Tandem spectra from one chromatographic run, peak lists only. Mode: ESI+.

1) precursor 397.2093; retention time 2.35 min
m/z        intensité
70.0678    0.15
72.0740    0.06
110.0748   0.06
113.0740   0.06
138.0688   0.06
143.1180   0.11
155.0951   0.15
183.1510   0.10
213.1205   0.08
218.1276   0.06
229.1538   1.00
230.1595   0.06
249.0950   0.06
266.1266   0.18

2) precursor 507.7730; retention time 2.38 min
m/z        intensité
84.0435    0.14
183.1490   0.19
217.1178   1.00
218.1262   0.20
237.1175   0.17
245.1291   0.18
266.1241   0.31
296.1640   0.15
314.1705   0.59
328.1756   0.19
345.1640   0.13
346.1479   0.18
473.2198   0.21
474.2116   0.23

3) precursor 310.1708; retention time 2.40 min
m/z        intensité
70.0676    0.13
84.0792    0.07
104.0564   0.07
120.0799   0.30
125.0722   0.06
130.0801   0.07
147.1121   0.25
148.1112   0.04
209.1287   0.05
217.1380   0.20
226.1530   0.10
244.1640   1.00
245.1535   0.06
300.1726   0.08

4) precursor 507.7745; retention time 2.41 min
m/z        intensité
110.0714   0.32
181.0982   0.29
217.1171   1.00
226.1158   0.25
237.1149   0.46
246.1203   0.35
266.1249   0.35
302.1575   0.31
314.1691   0.36
327.1548   0.23
345.1640   0.32
363.1828   0.37
473.2137   0.24
474.2108   0.48

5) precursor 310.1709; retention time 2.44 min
m/z        intensité
70.0655    0.34
84.0839    0.11
104.0542   0.08
120.0807   0.24
124.0782   0.08
129.1039   0.12
130.0871   0.15
146.0596   0.05
147.1123   0.22
217.1331   0.24
218.1356   0.13
226.1564   0.14
244.1656   1.00
300.1685   0.15

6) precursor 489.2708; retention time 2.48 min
m/z        intensité
70.0656    0.10
116.0709   0.09
136.0760   0.27
183.1483   0.29
211.1460   0.57
217.1312   0.09
233.1280   1.00
234.1331   0.14
245.1260   0.23
261.1249   0.46
262.1251   0.09
263.1398   0.24
279.1318   0.34
376.1826   0.09

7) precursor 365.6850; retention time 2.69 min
m/z        intensité
70.0682    0.18
84.0714    0.15
105.0676   0.13
120.0835   0.34
130.0886   0.15
139.0535   0.26
167.0831   0.61
199.1485   0.15
211.0963   0.13
217.1352   0.42
226.1527   0.24
244.1642   1.00
245.1681   0.21
297.1517   0.14

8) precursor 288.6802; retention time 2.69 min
m/z        intensité
70.0639    0.12
102.0904   0.13
110.0723   0.83
111.0765   0.22
136.0835   0.09
166.0661   0.13
167.0861   0.10
175.0551   0.08
178.1313   0.40
179.1385   0.11
181.1012   0.08
206.1324   0.23
223.1534   1.00
251.1531   0.20

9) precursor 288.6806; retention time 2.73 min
m/z        intensité
70.0683    0.16
86.0518    0.05
86.0920    0.17
95.0615    0.11
107.0601   0.07
110.0714   1.00
116.0724   0.16
123.0650   0.05
178.1331   0.71
190.1333   0.05
206.1288   0.14
223.1567   0.68
224.1539   0.08
251.1516   0.09

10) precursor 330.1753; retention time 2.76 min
m/z        intensité
70.0649    1.00
72.0816    0.22
84.0455    0.31
120.0834   0.25
141.1016   0.52
142.1044   0.17
152.0889   0.22
169.0973   0.62
199.1196   0.25
200.1268   0.18
217.1370   0.94
227.1043   0.19
270.1598   0.69
298.1595   0.66

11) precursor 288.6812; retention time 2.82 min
m/z        intensité
70.0666    0.15
86.0989    0.05
95.0619    0.06
110.0718   1.00
111.0715   0.06
116.0712   0.25
138.0640   0.04
178.1335   0.36
206.1269   0.06
223.1552   0.50
224.1549   0.05
251.1476   0.20
252.1501   0.05

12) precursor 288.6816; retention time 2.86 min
m/z        intensité
93.0459    0.08
107.0630   0.06
110.0718   1.00
111.0750   0.06
116.0720   0.12
155.0898   0.04
178.1326   0.53
179.1375   0.06
206.1239   0.04
218.1274   0.05
223.1552   0.74
224.1538   0.06
251.1484   0.13
270.1945   0.05

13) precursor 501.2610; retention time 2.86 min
m/z        intensité
70.0654    0.13
133.0607   0.16
136.0742   0.23
155.0814   0.40
183.1456   0.28
213.0865   0.26
229.0965   0.40
230.1136   1.00
233.1302   0.34
240.1727   0.13
245.1296   0.22
252.1301   0.16
329.1825   0.15
337.2217   0.27

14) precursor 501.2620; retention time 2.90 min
m/z        intensité
136.0757   0.35
155.0811   0.37
183.1488   0.27
213.0847   0.64
217.1331   0.23
230.1146   1.00
233.1269   0.33
240.1689   0.18
245.1302   0.21
252.1325   0.23
261.1246   0.26
301.1886   0.26
337.2248   0.34
365.2216   0.19

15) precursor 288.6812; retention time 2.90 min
m/z        intensité
70.0667    0.13
82.0495    0.06
93.0464    0.14
110.0721   1.00
111.0728   0.06
116.0744   0.10
178.1326   0.81
179.1329   0.12
183.1473   0.10
206.1324   0.14
223.1535   0.73
224.1518   0.10
234.1221   0.07
251.1482   0.21

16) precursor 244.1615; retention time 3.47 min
m/z        intensité
156.0810   0.16
158.0636   0.31
159.0673   1.00
162.0580   0.14
172.0759   0.68
174.0870   0.15
179.0669   0.16
181.1111   0.23
182.0903   0.17
183.0721   0.17
185.0783   0.17
186.0585   0.19
216.0989   0.27
229.1161   0.18

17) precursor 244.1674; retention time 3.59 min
m/z        intensité
96.0832    0.06
116.0480   0.06
119.0330   0.06
146.0595   0.12
159.0674   0.52
160.0681   0.07
172.0719   0.19
184.0758   0.17
185.0781   0.10
186.0940   0.10
200.1303   0.06
229.1159   0.06
242.1542   0.19
244.1696   1.00

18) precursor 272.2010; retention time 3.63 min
m/z        intensité
130.0622   0.06
142.0660   0.06
159.0660   0.22
162.0576   0.07
167.0777   0.07
172.0746   0.31
183.0624   0.07
184.0764   0.27
185.0814   0.21
186.0908   0.10
198.0883   0.10
253.7372   0.08
270.1855   0.54
272.1986   1.00

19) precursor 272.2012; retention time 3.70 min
m/z        intensité
145.0492   0.06
159.0670   0.30
160.0838   0.04
168.0798   0.09
172.0745   0.14
173.0871   0.05
175.0661   0.05
184.0727   0.13
185.0804   0.10
186.0831   0.12
198.0883   0.07
199.0968   0.06
270.1855   0.26
272.2028   1.00

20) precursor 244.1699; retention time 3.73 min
m/z        intensité
91.0528    0.03
146.0638   0.03
159.0671   0.56
160.0672   0.13
162.0573   0.05
172.0770   0.21
175.0634   0.04
176.0682   0.03
184.0731   0.18
185.0776   0.07
186.0782   0.08
198.0882   0.03
242.1495   0.05
244.1689   1.00

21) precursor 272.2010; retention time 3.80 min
m/z        intensité
131.0640   0.05
159.0686   0.32
160.0712   0.08
168.0776   0.03
172.0760   0.14
173.0790   0.04
175.0711   0.05
183.0631   0.04
184.0759   0.20
185.0872   0.07
186.0876   0.06
199.0969   0.04
270.1874   0.45
272.2013   1.00

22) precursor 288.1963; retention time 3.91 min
m/z        intensité
147.0624   0.10
158.0596   0.20
159.0685   0.17
160.0683   0.10
175.0627   0.21
176.0694   0.09
183.0718   0.09
184.0754   0.21
188.0689   0.20
198.0950   0.26
202.0941   0.10
270.1837   0.15
286.1793   0.41
288.1948   1.00

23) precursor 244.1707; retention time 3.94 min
m/z        intensité
159.0669   0.69
160.0728   0.11
168.0802   0.05
169.0859   0.03
172.0744   0.23
173.0774   0.08
184.0765   0.35
185.0812   0.28
186.0872   0.06
187.0935   0.03
242.1537   0.25
244.1700   1.00

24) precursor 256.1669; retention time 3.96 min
m/z        intensité
147.0654   0.23
158.0538   0.18
159.0680   0.29
174.0590   0.25
175.0584   0.48
183.0643   0.21
184.0728   0.46
186.0509   1.00
198.0886   0.24
210.0923   0.11
216.0986   0.13
232.9133   0.11
254.1540   0.15
256.1699   0.23

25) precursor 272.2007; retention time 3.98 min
m/z        intensité
158.0603   0.06
159.0671   0.35
160.0720   0.05
168.0837   0.03
169.0858   0.03
172.0750   0.21
173.0782   0.04
175.0627   0.04
184.0744   0.24
185.0808   0.22
186.0841   0.10
188.0697   0.02
270.1852   0.34
272.1999   1.00

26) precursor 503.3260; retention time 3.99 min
m/z        intensité
147.0392   0.07
153.1180   0.04
164.0354   0.05
171.1558   0.04
242.1594   0.08
243.1592   0.04
244.1681   1.00
245.1626   0.11
257.1603   0.05
259.1983   0.05
260.1635   0.16
261.1619   0.04
383.0901   0.05

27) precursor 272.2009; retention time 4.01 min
m/z        intensité
158.0626   0.04
159.0680   0.43
160.0735   0.09
168.0785   0.07
172.0768   0.23
173.0778   0.10
175.0593   0.04
184.0752   0.35
185.0820   0.17
186.0858   0.06
187.0926   0.04
200.1028   0.03
270.1850   0.31
272.2000   1.00

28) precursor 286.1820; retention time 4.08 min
m/z        intensité
158.0580   0.17
159.0702   0.65
162.0511   0.32
172.0760   0.34
174.0531   0.17
175.0608   0.31
184.0766   0.30
185.0810   0.16
186.0648   0.11
188.0666   0.16
198.0878   0.38
199.1014   0.10
200.0756   0.10
286.1798   1.00

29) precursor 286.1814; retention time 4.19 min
m/z        intensité
147.0617   0.08
158.0617   0.15
159.0670   0.34
172.0766   0.19
174.0544   0.26
175.0638   0.24
184.0742   0.43
185.0803   0.08
186.0861   0.11
198.0892   0.35
202.0881   0.07
226.1273   0.09
240.1409   0.06
286.1815   1.00

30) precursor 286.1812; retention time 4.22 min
m/z        intensité
146.0628   0.10
147.0634   0.10
158.0593   0.24
159.0676   0.47
162.0533   0.13
172.0762   0.14
175.0610   0.35
183.0667   0.10
184.0762   0.44
185.0793   0.14
188.0684   0.11
198.0915   0.46
212.1059   0.11
286.1803   1.00

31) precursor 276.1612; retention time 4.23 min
m/z        intensité
130.0696   0.06
146.0621   0.07
147.0701   0.15
159.0634   0.08
160.0688   0.24
162.0578   0.14
175.0618   0.85
186.0938   0.06
188.0682   0.20
189.0763   0.08
203.0894   0.06
273.2046   0.15
274.1823   1.00
276.1606   0.21

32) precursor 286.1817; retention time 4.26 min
m/z        intensité
158.0596   0.16
159.0681   0.47
160.0739   0.10
162.0572   0.18
172.0763   0.18
174.0546   0.11
175.0621   0.18
183.0703   0.21
184.0751   0.44
185.0810   0.11
188.0708   0.17
198.0920   0.44
226.1248   0.09
286.1800   1.00

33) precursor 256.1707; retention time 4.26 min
m/z        intensité
132.0395   0.09
146.0613   0.18
147.0701   0.09
159.0676   1.00
160.0759   0.11
172.0780   0.36
175.0632   0.46
176.0684   0.09
184.0762   0.68
185.0858   0.30
186.0566   0.59
188.0702   0.22
202.0914   0.09
256.1688   0.76

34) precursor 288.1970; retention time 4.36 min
m/z        intensité
158.0586   0.08
159.0668   0.30
160.0737   0.06
162.0564   0.10
172.0755   0.14
173.0808   0.05
174.0542   0.04
175.0634   0.15
183.0681   0.06
184.0743   0.16
186.0817   0.05
198.0926   0.11
286.1799   0.37
288.1960   1.00

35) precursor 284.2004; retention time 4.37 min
m/z        intensité
158.0616   0.34
159.0701   0.94
160.0732   0.24
162.0532   0.19
172.0780   0.23
175.0634   0.26
183.0690   0.29
184.0769   0.65
185.0825   0.26
186.0586   0.25
198.0917   1.00
199.0987   0.18
226.1232   0.29
284.2035   0.34

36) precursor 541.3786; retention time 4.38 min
m/z        intensité
270.1859   1.00
271.1904   0.19
272.2012   0.54
273.2076   0.13

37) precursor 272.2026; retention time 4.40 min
m/z        intensité
159.0686   0.50
160.0736   0.07
168.0818   0.03
172.0763   0.28
173.0811   0.05
175.0641   0.02
184.0764   0.31
185.0819   0.17
186.0891   0.07
198.0904   0.02
270.1874   0.42
272.2023   1.00

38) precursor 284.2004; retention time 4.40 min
m/z        intensité
146.0621   0.21
159.0698   0.81
160.0728   0.21
162.0522   0.31
172.0735   0.43
174.0531   0.23
175.0640   0.47
183.0658   0.46
184.0750   0.98
185.0847   0.33
186.0561   0.44
188.0714   0.25
198.0913   1.00
284.1993   0.54

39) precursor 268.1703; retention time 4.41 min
m/z        intensité
159.0678   0.30
168.0810   0.11
172.0757   0.22
184.0766   1.00
185.0832   0.54
186.0916   0.13
198.0907   0.08

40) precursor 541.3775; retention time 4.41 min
m/z        intensité
223.0595   0.05
270.1856   1.00
271.1900   0.19
272.2006   0.82
273.2068   0.13
286.1825   0.04
342.3917   0.06
368.9767   0.05

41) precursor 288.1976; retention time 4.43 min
m/z        intensité
158.0606   0.08
159.0679   0.30
160.0728   0.05
162.0533   0.10
172.0753   0.10
173.0821   0.04
175.0625   0.12
183.0688   0.04
184.0751   0.13
186.0862   0.09
198.0925   0.11
199.0952   0.04
286.1805   0.21
288.1969   1.00

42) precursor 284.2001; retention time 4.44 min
m/z        intensité
146.0588   0.16
158.0583   0.42
159.0676   0.42
162.0557   0.17
172.0744   0.21
175.0625   0.35
183.0677   0.18
184.0748   0.95
185.0820   0.21
186.0574   0.15
188.0710   0.17
198.0924   1.00
212.1069   0.15
284.1997   0.15

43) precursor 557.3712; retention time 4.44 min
m/z        intensité
240.1405   0.05
244.1740   0.06
245.1111   0.04
258.1936   0.05
270.1839   1.00
271.1877   0.17
272.2018   0.71
273.2072   0.06
286.1826   0.60
287.1882   0.14
288.1938   0.43
289.1956   0.11
328.3846   0.05
342.0136   0.05

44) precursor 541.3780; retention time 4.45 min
m/z        intensité
185.0802   0.06
270.1848   1.00
271.1896   0.22
272.2008   0.45
273.2084   0.17
274.2104   0.05

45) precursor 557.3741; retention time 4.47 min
m/z        intensité
146.0282   0.05
270.1841   0.43
271.1868   0.12
272.2013   0.52
273.2066   0.06
286.1765   1.00
287.1825   0.06
288.1956   0.26
289.1944   0.05
293.8605   0.05
487.3054   0.04

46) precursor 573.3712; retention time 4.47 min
m/z        intensité
162.0493   0.04
186.0904   0.05
198.0881   0.12
214.1256   0.04
241.2146   0.05
273.2042   0.04
284.2060   0.04
286.1810   1.00
287.1836   0.29
288.1958   0.59
289.1991   0.09
301.1934   0.06
314.2180   0.04
384.1879   0.05

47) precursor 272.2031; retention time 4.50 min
m/z        intensité
158.0595   0.02
159.0686   0.40
160.0730   0.05
168.0806   0.04
172.0768   0.20
173.0812   0.05
175.0625   0.06
184.0762   0.33
185.0816   0.16
186.0879   0.07
188.0720   0.02
198.0925   0.02
270.1859   0.36
272.2019   1.00

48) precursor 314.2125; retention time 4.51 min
m/z        intensité
158.0573   0.15
159.0697   0.69
162.0558   0.15
163.0570   0.17
168.0743   0.11
172.0769   0.13
175.0570   0.21
176.0683   0.12
184.0741   0.58
198.0825   0.10
216.0982   0.11
312.0076   0.12
312.1958   0.13
314.2099   1.00

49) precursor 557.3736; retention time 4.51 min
m/z        intensité
184.0782   0.06
198.0972   0.06
210.0879   0.06
225.7607   0.05
270.1865   1.00
271.1887   0.32
272.2001   0.98
273.2037   0.07
284.2026   0.08
286.1833   0.66
287.1819   0.23
288.1943   0.20
289.2052   0.10
298.2144   0.07

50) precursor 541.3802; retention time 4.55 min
m/z        intensité
270.1858   1.00
271.1902   0.19
272.2017   0.75
273.2040   0.12

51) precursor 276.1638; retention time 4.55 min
m/z        intensité
147.0687   0.09
159.0673   0.13
160.0731   0.25
161.0752   0.14
172.0762   0.08
173.0836   0.09
174.0782   0.10
175.0635   0.32
176.0643   0.10
188.0704   0.13
189.0754   0.06
273.2041   0.99
274.1994   1.00

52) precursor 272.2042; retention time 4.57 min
m/z        intensité
159.0689   0.39
160.0727   0.04
172.0766   0.17
173.0815   0.04
184.0764   0.15
185.0825   0.06
186.0902   0.04
270.1861   0.17
272.2030   1.00

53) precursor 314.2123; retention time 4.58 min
m/z        intensité
146.0592   0.12
158.0603   0.33
159.0688   0.58
162.0508   0.21
172.0741   0.54
184.0721   0.50
185.0786   0.23
188.0689   0.18
196.0725   0.15
198.0907   0.16
230.1130   0.12
296.2004   0.17
312.1917   0.17
314.2137   1.00

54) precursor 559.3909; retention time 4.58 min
m/z        intensité
162.0577   0.04
270.1855   0.28
272.1996   1.00
273.2030   0.17
288.1934   0.55
289.1976   0.12

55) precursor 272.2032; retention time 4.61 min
m/z        intensité
158.0647   0.02
159.0675   0.36
160.0686   0.06
168.0801   0.03
172.0758   0.22
173.0811   0.04
175.0660   0.03
184.0764   0.14
185.0832   0.07
186.0803   0.02
270.1847   0.20
272.2010   1.00

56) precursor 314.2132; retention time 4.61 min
m/z        intensité
158.0614   0.28
159.0699   0.68
172.0733   0.24
175.0659   0.13
176.0687   0.14
184.0761   0.30
186.0866   0.16
188.0713   0.23
198.0918   0.12
200.1044   0.13
216.1007   0.11
225.0404   0.15
296.2030   0.16
314.2145   1.00

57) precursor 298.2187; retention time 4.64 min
m/z        intensité
145.0521   0.03
159.0688   0.50
160.0726   0.08
172.0765   0.54
173.0820   0.13
184.0766   0.06
186.0895   0.04
198.0901   0.04
210.0913   0.03
212.1092   0.02
296.2041   0.08
298.2171   1.00

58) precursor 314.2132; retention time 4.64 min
m/z        intensité
158.0608   0.12
159.0668   0.47
160.0727   0.10
162.0561   0.10
172.0751   0.47
175.0625   0.11
183.0689   0.09
184.0750   0.16
185.0801   0.09
188.0703   0.10
198.0897   0.12
225.0417   0.12
296.2030   0.10
314.2104   1.00

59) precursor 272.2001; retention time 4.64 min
m/z        intensité
147.0623   0.04
159.0684   0.21
160.0729   0.08
168.0760   0.05
172.0760   0.31
173.0788   0.04
174.0949   0.03
175.0646   0.06
184.0772   0.25
185.0840   0.16
186.0578   0.13
188.0694   0.04
270.1845   0.21
272.1992   1.00

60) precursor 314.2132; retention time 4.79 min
m/z        intensité
146.0546   0.07
158.0586   0.11
159.0676   0.69
172.0752   0.26
173.0833   0.07
175.0626   0.24
183.0658   0.07
184.0737   0.23
185.0835   0.08
186.0886   0.11
188.0732   0.21
198.0893   0.13
296.2016   0.10
314.2115   1.00

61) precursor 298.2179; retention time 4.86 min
m/z        intensité
146.0592   0.08
159.0683   0.30
160.0700   0.08
172.0747   0.48
174.0568   0.09
183.0665   0.07
184.0762   0.23
185.0845   0.08
186.0893   0.07
196.0803   0.06
198.0913   0.10
210.0960   0.08
296.2036   0.51
298.2163   1.00

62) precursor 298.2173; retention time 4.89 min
m/z        intensité
147.0701   0.04
159.0668   0.20
160.0678   0.04
172.0763   0.26
173.0804   0.07
175.0648   0.05
177.0424   0.04
183.0677   0.04
184.0742   0.18
185.0803   0.09
186.0905   0.07
210.0946   0.05
296.1971   0.09
298.2169   1.00

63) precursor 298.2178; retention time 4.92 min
m/z        intensité
159.0688   0.26
160.0757   0.05
172.0750   0.20
173.0786   0.02
175.0636   0.03
183.0631   0.02
184.0769   0.34
185.0812   0.15
186.0862   0.11
198.0896   0.05
212.1070   0.02
257.2012   0.02
296.1993   0.06
298.2179   1.00

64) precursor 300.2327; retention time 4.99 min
m/z        intensité
159.0689   0.20
160.0745   0.05
172.0760   0.19
184.0753   0.23
185.0840   0.10
186.0905   0.05
298.2188   0.61
300.2328   1.00

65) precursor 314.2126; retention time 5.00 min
m/z        intensité
146.0589   0.12
158.0614   0.07
159.0673   0.24
160.0735   0.08
162.0584   0.08
172.0756   0.22
174.0560   0.09
175.0622   0.36
176.0685   0.17
184.0748   0.17
188.0698   0.33
198.0907   0.13
312.2287   0.24
314.2131   1.00

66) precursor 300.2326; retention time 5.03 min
m/z        intensité
158.0587   0.02
159.0689   0.42
160.0726   0.06
168.0783   0.03
172.0765   0.25
173.0783   0.07
184.0764   0.28
185.0821   0.14
186.0872   0.06
198.0927   0.03
298.2167   0.44
300.2322   1.00

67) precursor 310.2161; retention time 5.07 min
m/z        intensité
130.0697   0.21
159.0667   1.00
172.0779   0.89
173.0875   0.29
175.0625   0.36
176.0686   0.16
184.0757   0.69
185.0848   0.22
186.0505   0.15
188.0712   0.40
198.0947   0.16
210.0966   0.33
214.1200   0.31
310.2187   0.96

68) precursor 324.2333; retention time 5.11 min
m/z        intensité
159.0682   0.19
160.0760   0.14
170.0621   0.08
172.0757   0.52
173.0808   0.09
177.0510   0.06
183.0604   0.07
184.0730   0.35
185.0768   0.14
187.0979   0.09
197.0811   0.07
198.0894   0.33
199.1048   0.16
324.2309   1.00

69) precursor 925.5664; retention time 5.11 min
m/z        intensité
221.0550   0.07
258.2962   0.06
399.2502   0.08
421.2309   1.00
422.2339   0.23
423.2343   0.08
527.3197   0.19
528.3240   0.14
641.2095   0.07
677.9830   0.08
789.9815   0.06
790.9989   0.05
922.0195   0.38
923.0159   0.15

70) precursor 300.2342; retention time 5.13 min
m/z        intensité
159.0684   0.23
160.0715   0.02
172.0759   0.16
173.0814   0.03
184.0772   0.15
185.0827   0.08
186.0896   0.04
198.0908   0.02
298.2175   0.40
300.2334   1.00

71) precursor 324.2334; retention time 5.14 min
m/z        intensité
159.0677   0.24
160.0742   0.06
172.0749   0.52
173.0828   0.13
183.0622   0.11
184.0754   0.24
185.0857   0.19
186.0965   0.05
198.0892   0.49
199.1000   0.24
200.1096   0.05
210.0906   0.07
224.1041   0.07
324.2321   1.00

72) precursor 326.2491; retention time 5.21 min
m/z        intensité
159.0704   0.17
172.0769   0.30
173.0820   0.05
174.0825   0.04
184.0756   0.21
185.0847   0.07
186.0881   0.05
198.0913   0.25
199.1009   0.09
200.1034   0.05
210.0947   0.06
284.2392   0.04
324.2356   0.51
326.2494   1.00

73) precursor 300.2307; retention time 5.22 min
m/z        intensité
98.9785    0.08
132.9568   0.07
159.0635   0.14
168.0764   0.07
172.0759   0.16
175.0680   0.08
184.0761   0.29
186.0822   0.06
188.0730   0.09
199.0948   0.06
280.3412   0.07
298.2140   0.49
298.3517   0.09
300.2331   1.00

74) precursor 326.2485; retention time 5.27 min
m/z        intensité
159.0663   0.12
160.0736   0.07
172.0759   0.53
173.0817   0.12
183.0645   0.05
184.0759   0.24
185.0835   0.07
186.0888   0.03
198.0914   0.28
199.0977   0.07
212.1051   0.03
225.1133   0.04
324.2327   0.66
326.2479   1.00

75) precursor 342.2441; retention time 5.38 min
m/z        intensité
132.0470   0.11
158.0576   0.13
159.0672   1.00
162.0558   0.11
172.0753   0.39
175.0611   0.44
176.0649   0.12
188.0661   0.25
198.0976   0.12
200.1090   0.14
226.1318   0.13
228.1424   0.21
324.2391   0.12
340.2649   0.11

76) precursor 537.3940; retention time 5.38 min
m/z        intensité
181.1623   0.19
200.1752   0.17
333.1955   0.07
393.1606   0.07
444.3430   0.07
451.2892   0.11
534.3427   0.09
537.3993   1.00

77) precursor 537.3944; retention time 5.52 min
m/z        intensité
134.0539   0.08
135.1154   0.06
149.1334   0.06
153.1250   0.06
163.1517   0.10
164.1497   0.06
199.1755   0.06
200.1785   0.07
222.0891   0.07
248.7468   0.08
340.3067   0.07
401.2139   0.06
453.2545   0.06
537.3976   1.00

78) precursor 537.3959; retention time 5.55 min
m/z        intensité
153.1289   0.11
154.1325   0.07
163.1467   0.09
167.1475   0.06
181.1535   0.08
193.1055   0.07
199.1663   0.11
228.1132   0.07
311.2314   0.07
331.1389   0.10
340.3063   0.08
447.2492   0.06
497.2616   0.11
537.3918   1.00

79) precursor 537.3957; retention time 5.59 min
m/z        intensité
84.0882    0.06
153.1306   0.15
171.1306   0.08
181.1613   0.14
182.1672   0.13
200.1750   0.06
256.2002   0.06
301.0832   0.07
340.3148   0.09
397.1512   0.06
425.1927   0.07
435.2931   0.06
534.3273   0.06
537.3914   1.00

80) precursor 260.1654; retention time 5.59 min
m/z        intensité
107.0497   0.15
147.0623   0.39
159.0602   0.15
171.0306   0.11
174.0573   0.14
175.0622   1.00
176.0683   0.18
186.0589   0.13
187.0538   0.08
188.0638   0.16
189.0704   0.21
200.0985   0.15
244.1340   0.12
258.1422   0.55

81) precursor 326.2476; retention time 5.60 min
m/z        intensité
155.0358   0.06
159.0671   0.41
172.0754   0.11
173.0201   0.07
182.0984   0.08
184.0733   0.20
186.0886   0.09
190.0356   0.12
200.0975   0.07
202.1004   0.08
203.0983   0.10
245.1049   0.08
253.1082   0.09
326.2470   1.00

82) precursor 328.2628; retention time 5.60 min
m/z        intensité
71.0440    0.05
159.0659   0.14
168.0843   0.06
172.0817   0.26
173.0839   0.05
174.0712   0.06
175.0660   0.05
184.0722   0.25
185.0784   0.10
186.0888   0.08
253.1082   0.08
326.2461   0.39
326.3719   0.08
328.2636   1.00

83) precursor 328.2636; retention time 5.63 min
m/z        intensité
71.0494    0.05
84.0531    0.04
157.0980   0.05
159.0661   0.23
160.0650   0.07
172.0753   0.11
173.0889   0.12
184.0746   0.19
185.0860   0.07
186.2294   0.04
198.0847   0.06
326.2484   0.37
326.3806   0.10
328.2621   1.00

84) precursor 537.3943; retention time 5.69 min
m/z        intensité
153.1264   0.14
154.1321   0.14
155.1391   0.08
163.1540   0.14
164.1603   0.09
171.1390   0.13
181.1569   0.12
199.1722   0.14
340.3184   0.07
359.1617   0.07
364.1799   0.08
369.2084   0.08
518.7083   0.07
537.3976   1.00

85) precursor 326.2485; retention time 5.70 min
m/z        intensité
128.0566   0.07
145.0519   0.06
156.0773   0.08
159.0691   0.49
168.0844   0.06
171.9822   0.06
172.0780   0.27
173.0789   0.06
184.0757   0.21
185.0829   0.27
186.0989   0.07
190.0319   0.10
291.1358   0.07
326.2468   1.00

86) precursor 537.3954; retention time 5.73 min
m/z        intensité
97.0601    0.06
153.1274   0.30
162.0576   0.05
163.1513   0.12
164.1487   0.06
175.0887   0.06
181.1601   0.19
182.1600   0.10
183.1665   0.10
199.1663   0.09
340.3171   0.06
409.2453   0.05
498.2855   0.06
537.3917   1.00

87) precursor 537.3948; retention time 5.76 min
m/z        intensité
81.0768    0.05
83.0862    0.05
99.0799    0.05
130.0988   0.07
135.1141   0.05
136.1208   0.07
137.1265   0.06
153.1276   0.18
154.1347   0.14
163.1442   0.09
181.1538   0.05
369.2054   0.05
509.4889   0.07
537.3932   1.00

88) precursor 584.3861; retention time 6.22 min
m/z        intensité
89.0632    0.11
177.1103   0.09
212.1163   0.11
239.1606   0.11
270.1792   0.13
314.1058   0.10
384.8762   0.13
385.2139   0.22
411.1951   0.12
413.2397   0.17
421.2387   0.10
563.3749   0.15
581.3763   0.11
584.3837   1.00

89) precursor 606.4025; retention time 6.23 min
m/z        intensité
98.1053    0.09
133.0733   0.08
170.0819   0.11
219.1261   0.06
227.1039   0.07
353.1357   0.11
377.2122   0.06
408.1891   0.07
462.4192   0.07
485.3950   0.06
539.4081   0.09
603.4324   0.33
604.4466   0.17
606.3984   1.00

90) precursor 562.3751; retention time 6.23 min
m/z        intensité
83.0861    0.12
89.0596    0.09
91.0530    0.12
153.1256   0.10
163.1417   0.20
167.1356   0.09
171.1475   0.09
181.1577   0.32
199.1724   0.38
200.1752   0.25
419.2343   0.10
529.3743   0.11
560.4221   0.12
562.3675   1.00

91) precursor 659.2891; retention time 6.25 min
m/z        intensité
141.0654   0.08
143.0099   0.06
314.0158   0.07
338.0417   0.05
356.0287   0.09
391.1794   0.07
436.3720   0.05
446.3207   0.06
498.3579   0.06
525.1600   0.07
538.4175   0.07
582.2227   0.05
638.3246   0.11
659.2897   1.00

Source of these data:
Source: Pseudomonas aeruginosa
Instrument: microTOF LC
Preparation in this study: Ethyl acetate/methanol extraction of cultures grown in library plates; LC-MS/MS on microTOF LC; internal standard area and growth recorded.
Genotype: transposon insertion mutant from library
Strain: PA14
Extract: ethyl acetate/methanol
Data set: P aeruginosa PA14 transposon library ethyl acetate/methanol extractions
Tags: proteomics
